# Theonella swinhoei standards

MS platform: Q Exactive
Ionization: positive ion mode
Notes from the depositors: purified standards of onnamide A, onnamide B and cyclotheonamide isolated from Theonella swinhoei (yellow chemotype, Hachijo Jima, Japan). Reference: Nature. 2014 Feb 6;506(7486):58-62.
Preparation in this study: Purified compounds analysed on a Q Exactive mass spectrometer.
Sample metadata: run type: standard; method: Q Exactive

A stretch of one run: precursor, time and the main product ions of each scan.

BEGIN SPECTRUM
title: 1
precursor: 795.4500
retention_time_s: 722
# MZ,norm. int.
135.0808,4
163.0750,5
175.1186,22
181.0852,35
241.1289,100
475.2928,4
485.2759,19
486.2756,5
517.3007,27
518.3004,10
533.3076,11
534.3279,17
535.3115,36
536.3154,6
608.3264,26
609.3306,13
732.4172,17
733.4181,11
761.4072,4
762.4255,58
763.4311,33
764.4308,5
END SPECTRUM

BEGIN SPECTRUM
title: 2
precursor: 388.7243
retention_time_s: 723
# MZ,norm. int.
70.0658,2
83.0493,3
92.0451,5
97.0290,3
107.0856,3
121.0645,3
125.0958,6
133.0647,4
135.0803,24
153.0911,4
163.0744,5
181.0856,100
182.0886,6
189.1341,6
198.1120,18
234.0478,3
363.3601,3
373.4035,3
END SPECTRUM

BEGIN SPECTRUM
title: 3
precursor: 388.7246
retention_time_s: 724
# MZ,norm. int.
68.0085,3
91.0547,4
93.0701,4
95.0859,3
107.0855,4
125.0961,15
135.0803,22
153.0907,7
163.0748,4
177.0900,3
181.0857,100
182.0888,13
189.1339,7
198.1122,22
283.7702,3
344.0400,3
END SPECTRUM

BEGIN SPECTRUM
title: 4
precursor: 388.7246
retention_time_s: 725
# MZ,norm. int.
107.0855,7
109.0652,4
125.0959,8
135.0806,28
153.0900,16
181.0854,100
182.0889,8
189.1343,7
198.1118,28
340.2234,5
END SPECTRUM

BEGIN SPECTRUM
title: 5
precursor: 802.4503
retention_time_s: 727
# MZ,norm. int.
135.0803,16
158.0924,11
175.1186,35
180.1017,11
181.0856,100
198.1119,11
201.0977,14
485.2736,18
517.2993,23
518.2985,16
533.2937,24
534.3254,29
535.3143,33
551.3113,23
608.3271,26
730.4048,11
732.4136,22
748.4091,13
762.4274,52
763.4342,22
778.4217,39
779.4199,13
END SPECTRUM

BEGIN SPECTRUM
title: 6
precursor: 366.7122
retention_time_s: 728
# MZ,norm. int.
86.0606,5
107.0856,4
125.0958,5
128.0818,100
129.0849,3
135.0802,12
153.0907,3
181.0855,56
182.0891,3
198.1123,16
275.9796,3
END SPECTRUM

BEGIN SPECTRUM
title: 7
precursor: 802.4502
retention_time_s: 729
# MZ,norm. int.
163.0748,11
175.1185,36
180.1018,11
181.0856,100
182.0887,9
197.0801,26
485.2782,11
517.3021,42
533.2940,9
534.3217,32
535.3124,45
536.3104,12
551.3057,10
608.3273,37
609.3302,11
732.4152,13
733.4162,13
748.4106,25
762.4296,63
763.4284,27
778.4197,48
779.4199,26
END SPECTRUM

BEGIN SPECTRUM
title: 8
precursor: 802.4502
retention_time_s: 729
# MZ,norm. int.
135.0805,8
153.0904,8
158.0918,7
175.1186,31
179.0696,7
181.0855,100
182.0891,9
197.0803,19
198.1127,7
485.2753,9
517.3014,27
533.2961,12
534.3243,25
535.3127,32
536.3160,10
608.3292,27
732.4147,30
734.4153,8
762.4257,49
763.4261,23
778.4226,39
779.4234,10
END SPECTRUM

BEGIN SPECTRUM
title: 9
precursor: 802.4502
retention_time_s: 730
# MZ,norm. int.
135.0804,8
163.0751,8
175.1182,33
181.0856,100
197.0801,19
201.0971,8
485.2750,20
501.2737,8
517.3022,33
518.3049,7
533.2939,19
534.3265,26
535.3154,45
551.3088,14
608.3267,29
656.8677,7
732.4154,19
748.4088,13
762.4299,58
763.4235,26
778.4200,35
779.4239,22
END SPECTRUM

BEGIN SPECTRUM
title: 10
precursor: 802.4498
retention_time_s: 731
# MZ,norm. int.
135.0803,11
175.1187,36
179.0698,13
180.1015,11
181.0855,100
197.0798,23
201.0976,11
485.2768,25
517.3009,33
518.2997,12
534.3237,29
535.3120,46
536.3149,15
608.3279,33
609.3319,11
732.4111,23
733.4198,14
748.4128,15
762.4266,51
763.4341,22
778.4210,43
779.4239,23
END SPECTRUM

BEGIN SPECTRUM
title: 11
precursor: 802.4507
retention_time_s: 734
# MZ,norm. int.
175.1188,53
180.1016,15
181.0855,69
197.0801,15
201.0979,33
485.2740,19
501.2732,15
517.3007,36
533.2959,38
534.3320,32
535.3153,49
551.3076,28
608.3261,47
609.3278,19
624.3246,25
732.4152,33
733.4169,16
748.4102,30
762.4265,100
763.4310,46
778.4207,61
779.4213,23
END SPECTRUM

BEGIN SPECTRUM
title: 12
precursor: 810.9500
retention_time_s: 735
# MZ,norm. int.
153.0907,16
163.0751,6
175.1187,30
180.1018,7
181.0856,100
182.0891,15
198.1121,8
309.1552,20
485.2724,21
517.2986,21
518.3024,7
534.3257,21
535.3136,20
608.3271,20
623.3490,6
760.4147,26
761.4127,15
762.4274,43
763.4281,16
777.4413,14
778.4240,40
779.4224,20
END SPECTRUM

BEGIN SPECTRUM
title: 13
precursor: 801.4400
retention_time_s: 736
# MZ,norm. int.
135.0804,14
175.1186,44
180.1017,12
181.0855,100
201.0981,24
485.2740,22
501.2712,11
517.3016,34
533.2949,27
534.3286,30
535.3125,41
551.3036,19
608.3285,38
609.3336,12
624.3207,13
732.4160,36
748.4062,19
762.4254,98
763.4301,33
776.4068,17
778.4217,47
779.4207,14
END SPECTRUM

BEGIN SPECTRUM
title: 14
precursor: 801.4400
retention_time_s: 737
# MZ,norm. int.
135.0804,12
163.0750,13
175.1185,41
181.0855,100
182.0893,12
201.0974,16
485.2745,22
517.3024,31
518.2996,12
533.2972,31
534.3318,23
535.3147,38
551.3074,18
608.3245,31
624.3214,13
732.4155,30
748.4111,13
762.4263,83
763.4312,40
776.3993,21
778.4213,40
779.4235,16
END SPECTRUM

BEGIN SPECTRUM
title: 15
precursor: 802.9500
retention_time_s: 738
# MZ,norm. int.
135.0802,15
163.0750,13
175.1186,40
181.0856,100
198.1122,13
201.0970,15
485.2743,19
517.3011,33
533.2969,22
534.3272,30
535.3150,29
551.3055,18
608.3293,41
609.3307,15
624.3220,13
732.4155,26
733.4168,19
748.4099,8
762.4265,74
763.4365,40
778.4211,38
779.4220,13
END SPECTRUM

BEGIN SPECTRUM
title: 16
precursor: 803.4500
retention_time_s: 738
# MZ,norm. int.
135.0805,9
163.0748,7
175.1185,41
181.0855,100
201.0973,22
485.2740,19
501.2726,7
517.3001,26
518.3030,9
533.2955,22
534.3248,26
535.3109,36
536.3117,15
551.3046,26
608.3282,28
732.4164,25
733.4148,8
748.4086,18
762.4251,81
763.4270,35
778.4185,42
779.4214,22
END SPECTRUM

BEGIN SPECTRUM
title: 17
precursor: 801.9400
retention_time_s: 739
# MZ,norm. int.
135.0803,12
153.0909,12
158.0923,12
175.1187,44
181.0855,100
201.0975,20
485.2736,20
501.2708,12
517.2983,38
533.2946,26
534.3275,27
535.3123,41
551.3075,21
608.3283,39
732.4155,27
733.4186,12
762.4258,87
763.4300,30
764.4301,10
776.3993,12
778.4243,39
779.4224,12
END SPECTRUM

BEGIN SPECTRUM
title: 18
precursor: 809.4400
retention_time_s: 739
# MZ,norm. int.
125.0963,8
135.0805,12
153.0908,9
163.0750,8
175.1187,21
180.1015,8
181.0854,100
182.0885,9
198.1120,8
485.2751,9
517.2977,11
534.3248,4
535.3119,10
608.3272,8
730.3920,4
732.4171,4
760.4149,7
762.4201,19
763.4233,9
776.4207,4
778.4155,14
792.4210,4
END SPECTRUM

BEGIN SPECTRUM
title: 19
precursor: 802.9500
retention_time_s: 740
# MZ,norm. int.
135.0802,15
163.0753,10
175.1187,35
181.0855,100
182.0887,7
198.1117,9
201.0975,24
485.2731,19
517.3016,30
533.2979,34
534.3221,20
535.3156,30
551.3080,19
608.3305,25
732.4128,24
748.4126,10
762.4290,61
763.4287,30
764.4262,10
776.4068,9
778.4183,29
779.4259,8
END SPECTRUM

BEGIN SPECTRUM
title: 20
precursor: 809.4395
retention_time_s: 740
# MZ,norm. int.
112.0873,5
135.0801,11
153.0909,5
158.0925,4
163.0755,4
175.1185,16
180.1013,10
181.0855,100
182.0885,11
198.1123,13
201.0981,4
500.7650,4
532.2856,4
535.3076,6
608.3215,5
624.3340,4
654.8468,4
730.3894,4
760.4122,4
762.4192,17
763.4231,10
776.4211,5
END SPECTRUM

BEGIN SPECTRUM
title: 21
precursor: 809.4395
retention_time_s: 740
# MZ,norm. int.
112.0876,4
135.0803,11
153.0910,9
163.0752,5
175.1191,19
180.1020,5
181.0856,100
182.0890,11
198.1118,5
215.1129,4
485.2758,4
517.3056,4
534.3277,4
535.3108,9
551.2992,4
608.3292,5
732.4113,4
760.4058,5
762.4296,18
763.4324,10
776.4153,4
778.4228,10
END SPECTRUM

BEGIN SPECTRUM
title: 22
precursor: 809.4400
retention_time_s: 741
# MZ,norm. int.
125.0964,4
135.0802,16
158.0924,4
175.1189,17
181.0854,100
182.0893,10
198.1125,4
201.0970,4
485.2717,8
517.2977,5
534.3259,8
535.3098,11
547.2814,4
608.3311,5
624.3292,4
654.8491,5
732.4156,4
762.4255,24
763.4236,9
776.4292,9
778.4151,4
792.4095,5
END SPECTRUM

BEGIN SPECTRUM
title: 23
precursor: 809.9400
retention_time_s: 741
# MZ,norm. int.
112.0871,5
125.0964,6
135.0803,15
153.0908,8
163.0749,5
175.1184,21
180.1014,10
181.0856,100
182.0891,12
198.1122,6
201.0966,5
485.2708,4
534.3268,5
535.3112,9
541.2949,4
587.3124,4
608.3255,10
760.4133,5
762.4282,23
778.4266,8
792.4113,11
793.4164,4
END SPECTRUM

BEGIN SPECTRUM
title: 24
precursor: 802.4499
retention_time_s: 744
# MZ,norm. int.
125.0962,11
135.0805,12
153.0907,8
163.0752,5
175.1190,24
180.1014,9
181.0855,100
182.0890,13
198.1119,9
201.0978,11
485.2747,12
517.3005,18
533.2966,16
534.3209,11
535.3129,18
551.3078,11
608.3277,13
732.4124,16
762.4261,30
763.4273,20
778.4198,25
779.4167,9
END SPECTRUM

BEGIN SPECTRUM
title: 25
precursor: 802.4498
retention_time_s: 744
# MZ,norm. int.
125.0959,5
135.0804,11
163.0751,8
175.1192,21
180.1018,9
181.0855,100
182.0889,11
198.1122,9
485.2734,10
517.2996,13
533.2993,15
534.3239,12
535.3116,15
549.2983,7
551.3102,13
608.3281,17
732.4144,10
748.4155,5
762.4261,31
763.4257,13
778.4189,23
779.4251,10
END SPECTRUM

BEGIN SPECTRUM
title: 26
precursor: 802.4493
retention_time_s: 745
# MZ,norm. int.
125.0963,6
135.0803,15
175.1187,25
180.1011,11
181.0856,100
182.0888,13
192.1015,6
198.1126,10
215.1133,7
501.2701,6
517.3008,14
518.2964,7
533.2993,13
534.3175,13
535.3145,18
551.3077,14
608.3271,14
732.4147,13
762.4268,35
763.4285,14
778.4134,21
779.4249,11
END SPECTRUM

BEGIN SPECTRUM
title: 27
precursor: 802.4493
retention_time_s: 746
# MZ,norm. int.
135.0803,11
153.0909,4
163.0750,10
175.1186,19
181.0854,100
182.0892,15
201.0979,12
517.3004,13
533.2957,14
534.3142,13
535.3140,16
548.3063,5
551.3074,13
608.3299,11
624.3256,5
732.4147,10
733.4194,10
748.4172,5
749.4120,6
762.4301,23
763.4254,14
778.4202,23
END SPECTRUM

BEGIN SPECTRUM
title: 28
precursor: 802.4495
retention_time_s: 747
# MZ,norm. int.
125.0958,5
135.0804,14
163.0752,5
175.1189,21
180.1019,6
181.0855,100
182.0897,9
198.1120,14
201.0978,10
517.3019,18
533.2966,6
534.3159,11
535.3114,17
536.3149,6
551.3072,6
608.3283,18
732.4096,11
760.4128,5
762.4252,40
763.4254,16
778.4207,17
779.4257,10
END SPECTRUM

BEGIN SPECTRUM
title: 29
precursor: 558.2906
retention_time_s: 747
# MZ,norm. int.
83.0859,2
107.0855,2
125.0960,5
135.0801,10
153.0902,6
163.0746,4
181.0854,100
182.0889,11
198.1120,27
199.1148,3
280.1534,5
298.1645,9
316.1744,5
END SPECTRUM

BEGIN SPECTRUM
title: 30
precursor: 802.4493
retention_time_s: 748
# MZ,norm. int.
125.0960,9
135.0804,14
163.0749,10
175.1184,21
180.1008,9
181.0855,100
182.0892,12
198.1120,13
201.0977,13
485.2741,12
517.3011,15
518.3046,6
533.2983,10
534.3239,15
535.3109,19
551.3067,9
608.3281,20
732.4072,11
762.4298,31
763.4271,18
776.4088,10
778.4230,23
END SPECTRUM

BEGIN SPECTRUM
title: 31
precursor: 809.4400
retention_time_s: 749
# MZ,norm. int.
112.0871,4
125.0963,4
135.0804,10
153.0907,7
163.0751,6
175.1186,17
180.1015,4
181.0855,100
182.0887,10
198.1122,7
201.0979,3
215.1135,3
517.2929,4
526.2853,3
534.3270,7
535.3130,4
654.8460,3
655.3522,3
732.4115,3
762.4276,12
763.4282,4
792.4069,3
END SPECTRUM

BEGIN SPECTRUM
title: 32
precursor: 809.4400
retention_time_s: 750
# MZ,norm. int.
112.0870,4
125.0960,7
135.0802,13
153.0905,3
163.0749,4
175.1184,14
180.1016,8
181.0854,100
182.0892,11
198.1123,8
215.1133,4
351.2009,8
517.2965,4
535.3140,4
541.2969,7
608.3262,8
624.3387,4
655.3522,4
732.4130,4
760.3984,3
762.4228,13
763.4244,3
END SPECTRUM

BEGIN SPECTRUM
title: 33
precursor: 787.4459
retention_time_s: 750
# MZ,norm. int.
125.0962,9
135.0804,13
163.0750,10
175.1185,31
181.0855,100
182.0891,9
198.1118,10
215.1137,12
485.2745,24
517.3011,32
518.3027,10
534.3276,31
535.3132,39
536.3182,9
608.3282,27
609.3313,14
732.4172,26
733.4198,15
762.4260,70
763.4307,31
780.4387,23
781.4354,10
END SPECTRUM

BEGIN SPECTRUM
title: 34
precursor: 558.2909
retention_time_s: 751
# MZ,norm. int.
92.0463,3
125.0960,3
135.0805,10
153.0906,7
163.0750,2
181.0856,100
182.0892,10
198.1122,29
298.1639,6
316.1759,3
END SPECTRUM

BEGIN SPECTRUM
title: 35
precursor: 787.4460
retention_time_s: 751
# MZ,norm. int.
135.0805,14
153.0907,11
175.1186,24
180.1014,12
181.0855,100
182.0896,13
198.1121,11
215.1128,10
485.2745,26
517.2999,32
534.3282,32
535.3131,46
536.3168,14
608.3278,34
609.3333,13
714.4017,10
732.4161,28
733.4189,12
762.4272,74
763.4307,35
780.4293,18
781.4391,9
END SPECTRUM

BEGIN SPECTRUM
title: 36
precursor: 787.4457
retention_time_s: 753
# MZ,norm. int.
125.0960,9
135.0803,12
153.0908,13
163.0749,10
175.1185,25
180.1019,12
181.0855,100
182.0890,12
198.1120,10
215.1126,12
485.2741,26
517.2995,33
534.3269,28
535.3140,38
536.3182,16
608.3275,24
609.3305,11
732.4180,29
733.4180,12
762.4268,67
763.4306,32
780.4370,21
END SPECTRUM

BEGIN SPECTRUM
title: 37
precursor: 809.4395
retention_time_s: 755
# MZ,norm. int.
135.0803,13
153.0904,9
163.0750,10
175.1188,15
180.1020,5
181.0856,100
182.0888,11
198.1119,9
215.1136,5
517.2988,10
534.3267,9
535.3156,13
547.2783,8
548.2833,8
608.3269,10
732.4138,10
733.4174,11
744.3790,10
762.4214,22
763.4293,14
774.3884,10
792.4019,8
END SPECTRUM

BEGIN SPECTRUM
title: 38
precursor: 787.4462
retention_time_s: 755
# MZ,norm. int.
125.0961,9
135.0805,11
163.0752,11
175.1187,26
181.0856,100
182.0892,13
184.0727,8
198.1123,10
485.2729,18
517.3018,28
518.3033,11
534.3276,23
535.3156,27
608.3266,29
609.3333,9
732.4152,20
733.4132,12
762.4267,57
763.4314,28
764.4289,8
780.4308,18
781.4406,10
END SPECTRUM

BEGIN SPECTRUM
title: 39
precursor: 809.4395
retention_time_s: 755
# MZ,norm. int.
135.0803,14
153.0908,8
163.0750,8
175.1190,16
181.0856,100
182.0892,11
198.1117,10
485.2738,9
497.2390,10
517.3028,13
529.2656,9
534.3304,14
535.3149,17
547.2767,20
565.2869,12
608.3298,14
732.4203,15
744.3779,16
762.4250,38
763.4270,19
774.3911,15
792.3987,11
END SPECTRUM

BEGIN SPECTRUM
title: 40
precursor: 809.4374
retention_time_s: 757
# MZ,norm. int.
135.0804,10
153.0908,6
175.1187,17
181.0855,100
182.0892,12
198.1123,6
485.2754,10
497.2391,11
517.3005,11
529.2652,6
534.3241,12
535.3152,16
547.2772,13
565.3096,5
608.3279,18
609.3311,5
732.4129,14
744.3765,13
762.4279,34
763.4213,14
774.3935,15
792.3994,11
END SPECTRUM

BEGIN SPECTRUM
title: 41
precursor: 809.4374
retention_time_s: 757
# MZ,norm. int.
135.0802,11
153.0907,5
158.0925,7
175.1187,19
180.1018,5
181.0854,100
182.0888,12
198.1128,5
215.1125,11
485.2732,11
517.3000,14
535.3142,18
546.2891,6
547.2791,13
565.2970,6
608.3279,13
732.4174,17
744.3824,7
762.4228,35
763.4248,16
774.3904,5
792.3986,5
END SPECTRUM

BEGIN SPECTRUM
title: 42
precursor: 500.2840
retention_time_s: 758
# MZ,norm. int.
71.0498,5
125.0958,3
135.0806,6
138.0911,5
153.0907,5
163.0752,4
181.0856,100
182.0888,11
198.1120,16
222.1482,4
240.1588,9
258.1696,7
END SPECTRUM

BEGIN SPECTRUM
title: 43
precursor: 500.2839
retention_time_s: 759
# MZ,norm. int.
71.0498,5
111.0804,4
125.0960,5
135.0799,9
138.0910,6
153.0907,6
163.0747,3
181.0855,100
182.0888,10
198.1117,18
199.1150,4
222.1478,5
240.1590,8
258.1696,5
END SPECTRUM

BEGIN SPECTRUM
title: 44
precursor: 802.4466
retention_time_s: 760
# MZ,norm. int.
158.0921,13
175.1188,61
181.0855,100
201.0976,35
485.2735,13
501.2712,18
517.3009,27
533.2957,48
534.3269,31
535.3137,30
550.3239,13
551.3091,31
552.3162,13
608.3287,34
609.3299,13
624.3245,18
732.4184,26
748.4123,21
762.4278,80
763.4287,40
778.4212,47
779.4227,25
END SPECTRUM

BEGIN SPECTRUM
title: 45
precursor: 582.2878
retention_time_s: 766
# MZ,norm. int.
95.0860,5
107.0856,4
125.0963,4
135.0801,5
181.0854,77
198.1125,21
288.1962,10
305.1339,4
307.1508,62
308.1548,5
323.1460,17
334.8191,4
337.1605,16
354.1877,6
380.1668,91
381.1687,19
396.1622,19
423.3033,4
494.1981,6
550.2606,100
551.2637,29
582.2836,5
END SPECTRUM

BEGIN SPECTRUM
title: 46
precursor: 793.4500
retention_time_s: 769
# MZ,norm. int.
135.0803,12
163.0750,8
175.1185,21
180.1018,9
181.0855,100
182.0897,9
215.1129,10
485.2764,20
517.2999,33
519.3008,9
534.3284,28
535.3115,43
536.3160,7
565.3218,8
608.3272,29
609.3391,9
648.8692,8
714.4057,12
732.4124,31
733.4147,9
762.4257,78
763.4308,23
END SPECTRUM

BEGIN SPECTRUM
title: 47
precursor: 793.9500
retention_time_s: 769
# MZ,norm. int.
135.0805,11
153.0907,12
175.1188,24
180.1015,9
181.0854,100
182.0889,11
198.1121,10
485.2744,24
503.2890,9
517.3008,32
518.3008,10
534.3279,28
535.3141,40
536.3160,9
565.3206,11
608.3284,40
609.3354,14
714.4058,9
732.4198,33
733.4128,15
762.4251,85
763.4321,34
END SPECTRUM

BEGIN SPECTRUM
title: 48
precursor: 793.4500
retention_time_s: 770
# MZ,norm. int.
125.0959,8
135.0803,10
175.1187,20
180.1012,9
181.0856,100
182.0890,8
198.1121,10
215.1132,5
485.2736,16
517.3013,31
518.3004,10
534.3273,26
535.3135,46
536.3098,4
565.3207,8
608.3278,33
714.4033,9
732.4145,34
733.4169,10
760.4125,7
762.4264,77
763.4298,27
END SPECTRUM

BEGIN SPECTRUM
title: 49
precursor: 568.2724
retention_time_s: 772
# MZ,norm. int.
92.0393,4
181.0860,11
308.1466,3
309.1299,42
310.1331,9
323.1438,2
339.1412,19
356.1671,17
370.1822,4
382.1468,41
383.1488,9
428.1851,2
506.2327,3
536.2451,100
537.2480,29
550.2604,3
END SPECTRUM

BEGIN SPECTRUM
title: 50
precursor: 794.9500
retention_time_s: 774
# MZ,norm. int.
135.0805,7
153.0910,11
163.0748,7
175.1186,26
181.0856,100
182.0891,10
215.1133,13
485.2739,16
517.3002,30
518.3038,13
534.3291,21
535.3137,39
536.3177,11
565.3194,6
608.3284,30
609.3341,12
732.4199,26
733.4185,11
760.4078,12
761.4119,13
762.4283,64
763.4305,28
END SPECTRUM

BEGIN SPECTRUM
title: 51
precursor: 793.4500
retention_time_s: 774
# MZ,norm. int.
125.0961,10
135.0803,12
153.0906,10
175.1188,28
181.0855,100
182.0888,11
198.1127,10
485.2756,26
515.2858,17
517.3035,36
533.3014,12
534.3283,29
535.3123,33
565.3206,15
606.3136,13
608.3253,37
732.4160,31
733.4224,11
760.4127,26
761.4095,11
762.4258,81
763.4314,26
END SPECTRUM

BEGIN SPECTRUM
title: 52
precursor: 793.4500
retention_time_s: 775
# MZ,norm. int.
125.0962,11
135.0803,13
153.0909,11
175.1186,23
180.1018,12
181.0856,100
182.0888,12
485.2735,19
515.2872,14
517.3016,27
518.2953,12
533.2970,16
534.3281,23
535.3124,39
536.3149,11
606.3124,16
608.3259,29
732.4169,37
760.4153,28
761.4127,17
762.4261,80
763.4315,21
END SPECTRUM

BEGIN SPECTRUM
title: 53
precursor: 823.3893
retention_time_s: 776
# MZ,norm. int.
120.0808,42
149.0268,8
166.0529,100
167.0558,4
205.0641,16
205.0963,9
215.1389,24
219.0793,10
245.1650,8
262.1176,7
276.1004,13
279.1361,39
318.1474,13
364.1652,8
445.1805,4
484.2179,8
592.2494,10
602.2344,7
687.3265,7
705.3301,13
715.3190,24
716.3204,12
END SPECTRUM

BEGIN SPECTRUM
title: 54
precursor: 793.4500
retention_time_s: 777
# MZ,norm. int.
125.0962,7
163.0748,8
175.1188,27
181.0856,100
182.0885,7
215.1136,16
483.2593,7
485.2733,15
515.2801,15
517.3012,28
530.2978,12
532.3130,13
533.2972,14
534.3298,27
535.3141,35
608.3278,34
730.3995,8
732.4159,35
760.4151,32
761.4145,14
762.4248,84
763.4257,28
END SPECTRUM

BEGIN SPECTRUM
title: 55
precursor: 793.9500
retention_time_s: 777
# MZ,norm. int.
135.0804,6
175.1187,30
180.1017,7
181.0854,100
485.2748,18
515.2843,16
516.2930,6
517.3021,26
518.2999,13
532.3103,6
533.2975,13
534.3235,28
535.3120,34
606.3108,15
608.3277,35
609.3278,7
730.3953,8
732.4154,24
760.4116,21
761.4104,7
762.4260,78
763.4296,44
END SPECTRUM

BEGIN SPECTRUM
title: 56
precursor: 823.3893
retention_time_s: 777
# MZ,norm. int.
120.0808,48
149.0262,7
166.0529,100
205.0622,6
215.1384,21
276.0992,9
279.1366,42
290.1534,5
318.1468,16
364.1642,5
438.2136,6
445.1820,5
472.2485,6
473.1741,5
484.2210,7
592.2507,8
602.2358,9
603.2945,6
687.3223,9
705.3337,9
715.3178,25
716.3191,9
END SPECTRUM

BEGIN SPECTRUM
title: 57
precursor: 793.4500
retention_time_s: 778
# MZ,norm. int.
125.0964,6
135.0804,12
158.0929,5
163.0746,5
175.1184,32
181.0857,100
182.0890,7
485.2723,18
515.2856,12
517.3005,22
533.3016,5
534.3253,27
535.3146,33
606.3051,6
608.3284,27
714.4048,6
732.4149,23
733.4149,5
760.4079,23
761.4107,12
762.4266,61
763.4306,19
END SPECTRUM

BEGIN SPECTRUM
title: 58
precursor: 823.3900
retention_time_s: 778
# MZ,norm. int.
120.0808,42
149.0265,8
166.0530,100
205.0635,21
215.1389,27
276.0996,20
279.1360,42
318.1462,23
361.1908,7
364.1653,8
388.1585,6
445.1779,6
515.2407,6
592.2502,18
602.2330,9
687.3279,7
688.3300,6
697.3134,6
705.3334,8
715.3173,34
716.3184,25
733.3278,8
END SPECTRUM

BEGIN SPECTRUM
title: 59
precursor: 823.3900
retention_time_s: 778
# MZ,norm. int.
120.0807,48
149.0270,9
166.0529,100
180.1016,6
205.0642,15
205.0967,10
215.1392,29
219.0788,8
262.1183,6
276.1009,16
279.1371,43
290.1531,7
318.1471,27
416.1559,6
444.2599,6
592.2534,8
620.2410,14
687.3212,6
688.3083,6
705.3336,6
715.3155,32
716.3177,7
END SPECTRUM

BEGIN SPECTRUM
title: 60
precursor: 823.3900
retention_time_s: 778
# MZ,norm. int.
120.0808,49
149.0266,8
166.0529,100
205.0636,9
205.0965,7
215.1390,26
219.0796,6
262.1171,8
276.1001,15
279.1350,37
318.1486,10
364.1652,6
388.1619,5
484.2181,6
508.2592,7
592.2443,8
602.2407,6
620.2414,5
705.3348,8
715.3149,32
716.3155,10
733.3339,7
END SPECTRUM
